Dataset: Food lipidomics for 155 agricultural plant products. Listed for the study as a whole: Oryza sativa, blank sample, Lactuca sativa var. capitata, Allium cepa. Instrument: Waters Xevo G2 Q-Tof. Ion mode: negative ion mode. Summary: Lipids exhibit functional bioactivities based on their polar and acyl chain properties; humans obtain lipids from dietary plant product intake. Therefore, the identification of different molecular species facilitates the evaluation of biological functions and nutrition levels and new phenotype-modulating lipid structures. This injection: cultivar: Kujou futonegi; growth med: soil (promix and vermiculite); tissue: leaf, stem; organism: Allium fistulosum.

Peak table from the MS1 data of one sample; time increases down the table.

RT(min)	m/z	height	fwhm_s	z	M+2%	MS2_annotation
5.63	881.6523	6.7e3	5	1	22
5.63	871.6240	1.8e3	5	1	51
5.63	855.6384	1.5e3	4	-	-
5.64	180.8414	1.1e3	3	-	-
5.67	726.6246	6.2e3	4	1	-
5.67	743.6157	3.1e3	5	-	-
5.67	717.6015	2.5e3	5	-	-
5.67	180.8374	1.0e3	5	-	-
5.67	766.6413	8.7e2	3	-	-
5.68	680.6201	3.8e3	5	1	20
5.68	840.6025	3.3e3	4	1	41
5.68	718.5969	2.1e3	4	1	12
5.68	1029.7317	9.6e2	4	1	-
5.69	976.7387	2.1e3	5	1	-
5.69	100.9327	1.8e3	12	-	-
5.69	1029.7226	1.1e3	3	1	43
5.69	696.6154	1.0e3	5	-	-
5.69	101.9339	8.8e2	3	-	-
5.69	716.5964	4.1e3	6	-	-
5.69	870.6237	1.4e3	7	-	-
5.69	778.5918	1.2e3	4	1	-
5.70	798.6090	1.6e3	5	-	-
5.70	728.6391	9.3e2	3	-	-
5.72	584.5450	1.9e3	5	-	-
5.72	671.4645	8.6e2	7	-	-
5.73	797.6114	2.2e3	5	-	-
5.73	907.6912	1.1e3	1	-	-
5.73	1031.6994	9.7e2	3	-	-
5.73	824.6182	4.3e3	6	-	-
5.73	585.5487	1.1e3	5	-	-
5.73	870.7062	2.4e3	3	-	-
5.73	933.7005	2.2e3	3	1	-
5.73	917.7133	2.2e3	6	1	-
5.73	1030.6793	1.3e3	3	-	-
5.74	969.6657	8.5e2	4	-	-
5.74	825.6219	2.7e3	6	-	-
5.74	937.5408	1.2e3	3	-	-
5.75	916.7081	4.5e3	5	-	-
5.75	906.6795	2.9e3	5	1	58
5.75	423.4207	5.2e3	4	1	8
5.75	669.4534	9.3e2	7	1	-
5.76	1002.7556	1.3e3	5	1	-
5.76	826.6215	9.7e2	3	-	-
5.76	968.6703	9.6e2	3	-	-
5.76	981.7153	8.3e2	4	-	-
5.77	869.6533	1.8e3	2	-	-
5.77	797.6037	1.7e3	2	-	-
5.77	812.6187	6.8e3	6	1	14	PE 41:2, C46H88NO8P [M-H]-
5.77	178.8417	2.6e3	26	-	-
5.77	765.6156	9.3e2	4	-	-
5.79	869.6465	1.8e3	4	-	-
5.81	870.6338	2.0e3	8	-	-
5.81	859.6333	9.9e2	2	-	-
5.82	1007.7322	2.2e3	5	1	-
5.82	1079.7312	9.1e2	4	-	-
5.83	556.5119	1.9e3	4	1	-
5.83	109.0413	9.2e2	3	-	-
5.83	545.4586	8.9e2	4	-	-
5.83	728.6409	3.7e3	6	1	-
5.83	719.6144	1.3e3	5	-	-
5.83	746.6334	8.4e2	1	-	-
5.84	698.6309	2.2e3	3	-	-
5.84	780.5992	9.4e2	8	-	-
5.85	842.6177	1.9e3	5	1	-
5.86	831.6366	3.0e3	4	-	-
5.86	718.6146	2.6e3	4	-	-
5.86	682.6386	2.0e3	6	-	-
5.86	937.5365	1.1e3	7	-	-
5.86	720.6137	9.7e2	5	1	-
5.87	857.6523	9.7e3	5	1	23
5.87	847.6228	1.6e3	6	1	70
5.87	938.5291	1.1e3	4	1	-
5.87	745.6320	1.6e3	6	-	-
5.87	699.6314	1.0e3	5	-	-
5.91	710.6320	1.1e4	5	1	-	C43H84NO6-
5.91	664.6252	1.7e3	5	1	-
5.91	158.9751	1.6e3	9	-	-
5.92	727.6216	3.3e3	6	-	-
5.92	762.5943	1.0e3	5	-	-
5.94	824.6085	3.4e3	6	1	-
5.94	700.6021	3.2e3	7	1	42
5.96	883.6661	1.3e4	5	1	22
5.96	601.4841	6.5e3	5	-	-
5.96	873.6411	2.9e3	6	1	-
5.96	176.8440	1.8e3	10	-	-
5.96	900.6573	8.5e2	9	1	-
5.97	598.5578	1.8e4	6	1	5
5.97	644.5640	9.4e3	6	1	12
5.97	178.8421	3.1e3	7	-	-
5.97	634.5322	1.9e3	4	1	42
5.97	180.8401	1.3e3	9	-	-
5.97	661.5556	1.2e3	4	-	-
5.97	197.8072	1.1e3	6	-	-
6.00	845.6544	2.5e3	5	-	-
6.02	826.6334	1.8e4	8	1	17	PE 42:2, C47H90NO8P [M-H]-
6.02	983.7312	1.5e3	7	1	-
6.02	926.5768	9.0e2	7	-	-
6.07	559.4744	1.4e4	7	1	8	C36H63O4-
6.09	869.5602	2.0e4	6	1	23
6.11	712.6478	1.1e4	6	1	14	C43H86NO6-
6.11	702.6201	3.5e3	7	1	36
6.11	729.6380	2.5e3	6	1	-
6.11	764.6172	1.6e3	13	1	-
6.11	666.6383	1.6e3	7	-	-
6.16	754.6577	1.9e3	7	1	-
6.16	708.6600	9.5e2	4	-	-
6.17	859.6685	2.7e4	6	1	20
6.17	849.6376	3.7e3	8	1	-
6.17	724.6475	9.2e2	5	-	-
6.18	876.6607	1.7e3	5	1	-
6.18	744.6308	1.3e3	5	1	37
6.18	771.6550	9.0e2	6	1	-
6.19	871.6254	8.8e2	3	-	-
6.20	849.6430	3.9e3	6	1	40
6.21	795.6324	2.4e3	5	1	-
6.22	749.6228	1.5e3	6	1	-
6.22	748.6209	1.4e3	4	-	-
6.23	797.6563	1.1e3	4	-	-
6.23	944.7379	9.1e2	4	-	-
6.24	870.6288	8.6e2	3	-	-
6.24	785.6013	1.2e3	4	-	-
6.24	934.7070	1.0e3	5	-	-
6.26	197.8062	1.0e3	4	-	-
6.27	885.6848	2.3e3	9	1	23
6.27	748.6268	1.0e3	4	-	-
6.27	840.6501	3.4e3	5	1	-
6.30	451.4528	8.0e3	5	1	5
6.32	573.4914	3.0e3	5	-	-
6.32	669.4507	9.5e2	4	-	-
6.34	584.5441	2.0e3	4	1	14
6.35	841.6423	8.9e2	3	-	-
6.35	726.6598	1.9e3	5	-	-
6.35	911.6942	9.7e2	3	-	-
6.36	756.6723	1.3e3	5	-	-
6.36	746.6396	1.2e3	4	-	-
6.36	1199.8499	1.4e3	3	1	33
6.38	671.4680	1.4e3	3	-	-
6.38	197.8078	9.4e2	2	-	-
6.39	195.8110	8.4e2	9	-	-
6.40	728.6420	1.3e3	2	-	-
6.40	180.8392	8.8e2	14	-	-
6.40	109.0388	1.1e3	18	-	-
6.41	755.6514	1.1e3	5	-	-
6.41	738.6657	3.4e3	5	1	-
6.42	852.6442	9.3e2	5	1	51
6.43	158.9751	1.5e3	5	-	-
6.45	630.5289	2.8e3	4	1	-
6.45	197.8075	1.0e3	3	-	-
6.46	629.5164	4.1e3	4	-	-
6.47	671.4675	9.3e2	19	-	-
6.48	571.5107	6.9e3	4	1	9
6.49	617.5163	5.8e3	5	1	-
6.51	618.5236	2.8e3	7	-	-
6.51	607.4908	1.4e3	4	-	-
6.51	854.6652	5.1e3	7	1	-
6.53	176.8424	1.8e3	9	-	-
6.53	180.8404	1.4e3	12	-	-
6.54	695.4660	1.2e3	9	-	-
6.56	587.5057	2.7e4	5	1	9	C38H67O4-
6.56	747.4907	1.7e3	5	1	-
6.57	650.5042	9.3e2	4	-	-
6.59	740.6772	5.3e3	5	1	16
6.59	730.6488	1.9e3	4	1	38
6.60	757.6703	1.4e3	5	1	14
6.63	877.6719	1.0e3	6	-	-
6.63	878.6797	9.7e2	4	-	-
6.64	887.6995	4.9e3	5	1	17
6.65	1443.9209	9.7e2	4	-	-
6.66	826.7010	1.3e3	4	-	-
6.67	825.6992	2.5e3	4	-	-
6.69	1443.9401	1.2e3	3	-	-
6.71	1444.9337	9.7e2	6	-	-
6.72	197.8090	1.1e3	5	-	-
6.73	1443.9235	1.1e3	7	-	-
6.75	255.8247	9.0e2	3	-	-
6.75	257.8180	8.9e2	5	-	-
6.76	180.8403	2.5e3	7	-	-
6.77	671.4677	2.0e3	6	1	-
6.77	888.6987	8.5e2	3	1	-
6.77	721.4609	8.7e2	4	-	-
6.78	937.5360	3.6e3	3	1	41
6.78	669.4485	1.5e3	6	-	-
6.78	871.5835	1.4e3	3	1	-
6.78	954.5230	1.3e3	2	1	-
6.78	951.5179	1.1e3	5	1	-
6.78	221.8421	1.1e3	4	-	-
6.78	862.6845	9.1e2	2	-	-
6.79	219.8469	1.6e3	8	-	-
6.79	861.6712	9.6e2	4	-	-
6.79	869.5634	9.8e2	2	-	-
6.81	178.8425	4.4e3	8	-	-
6.81	601.5230	1.4e3	3	1	-
6.81	695.4661	1.3e3	7	1	-
6.82	176.8439	3.3e3	8	-	-
6.82	559.4378	1.5e3	5	-	-
6.83	480.4854	1.5e3	6	-	-
6.84	479.4842	3.4e3	8	-	-
6.86	1445.9543	1.8e3	7	1	-
6.86	197.8077	1.4e3	4	-	-
6.88	862.6192	7.9e3	5	1	28
